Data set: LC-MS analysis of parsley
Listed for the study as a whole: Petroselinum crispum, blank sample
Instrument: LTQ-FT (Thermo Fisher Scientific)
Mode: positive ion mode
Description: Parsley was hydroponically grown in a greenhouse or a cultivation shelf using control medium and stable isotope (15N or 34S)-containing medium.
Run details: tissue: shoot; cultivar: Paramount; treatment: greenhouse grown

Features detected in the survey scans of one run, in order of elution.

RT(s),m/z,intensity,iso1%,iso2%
564,581.579,6.0e4,-,-
566,526.203,7.4e4,-,-
566,197.040,3.8e4,-,-
568,526.208,9.9e4,-,-
570,690.620,3.9e4,-,-
570,282.990,2.7e4,-,-
572,480.435,4.9e4,-,-
572,442.001,3.6e4,-,-
572,283.025,3.0e4,-,-
574,241.999,1.2e5,-,-
576,423.954,5.3e4,-,-
576,424.955,2.6e4,-,-
578,192.061,5.6e4,-,-
578,381.029,4.4e4,-,-
578,243.000,3.9e4,-,-
578,425.952,3.4e4,-,-
580,151.035,6.4e4,-,-
580,243.997,3.9e4,-,-
580,1112.531,3.6e4,-,-
580,381.035,2.7e4,-,-
580,467.927,2.7e4,-,-
582,267.013,9.8e4,-,-
582,213.018,9.3e4,-,-
582,283.026,4.4e4,-,-
582,151.035,4.1e4,-,-
582,266.018,3.7e4,-,-
584,480.439,1.1e5,-,-
584,552.501,8.5e4,-,-
584,442.004,6.5e4,-,-
584,839.166,5.9e4,-,-
584,381.038,5.3e4,-,-
584,518.091,3.9e4,-,-
584,394.973,3.7e4,-,-
586,552.485,9.9e4,-,-
586,192.062,6.8e4,-,-
586,1227.705,6.4e4,-,-
586,409.245,6.0e4,-,-
586,381.023,5.0e4,-,-
586,296.970,5.0e4,-,-
586,356.443,4.8e4,-,-
586,479.851,4.5e4,-,-
586,519.587,3.7e4,-,-
586,210.072,2.9e4,-,-
586,521.092,2.7e4,-,-
588,736.628,9.2e4,-,-
588,690.589,8.2e4,-,-
588,502.250,3.9e4,-,-
588,424.987,3.8e4,-,-
588,190.002,3.2e4,-,-
588,258.978,3.0e4,-,-
590,197.041,1.0e5,-,-
590,439.932,5.0e4,-,-
590,845.077,4.8e4,-,-
590,481.564,3.7e4,-,-
590,394.633,3.6e4,-,-
592,613.871,1.2e5,-,-
592,671.965,6.5e4,-,-
592,208.039,5.5e4,-,-
592,920.798,5.2e4,-,-
592,243.997,4.4e4,-,-
592,552.465,3.4e4,-,-
593,480.428,1.1e5,-,-
593,581.572,9.7e4,-,-
593,560.323,9.1e4,-,-
593,649.961,6.7e4,-,-
593,562.073,6.5e4,-,-
593,441.994,5.7e4,-,-
593,1348.922,5.5e4,-,-
593,167.013,5.1e4,-,-
593,1343.885,5.0e4,-,-
593,483.904,5.0e4,-,-
593,840.145,4.6e4,-,-
593,844.087,4.5e4,-,-
593,480.400,3.4e4,-,-
593,553.912,3.1e4,-,-
593,218.983,2.9e4,-,-
593,516.727,2.8e4,-,-
593,259.974,2.8e4,-,-
593,169.046,2.6e4,-,-
595,750.205,1.2e5,-,-
595,526.185,1.0e5,-,-
595,151.035,9.5e4,-,-
595,197.040,9.4e4,-,-
595,673.222,8.7e4,-,-
595,613.881,8.1e4,-,-
595,841.127,8.1e4,-,-
595,674.484,7.9e4,-,-
595,846.071,7.0e4,-,-
595,520.715,6.9e4,-,-
595,480.492,6.3e4,-,-
595,518.838,6.0e4,-,-
595,615.792,5.8e4,-,-
595,409.257,5.6e4,-,-
595,751.772,5.3e4,-,-
595,281.994,5.0e4,-,-
595,480.441,4.7e4,-,-
595,1129.407,4.4e4,-,-
595,239.966,4.3e4,-,-
595,483.722,4.3e4,-,-
595,371.957,4.2e4,-,-
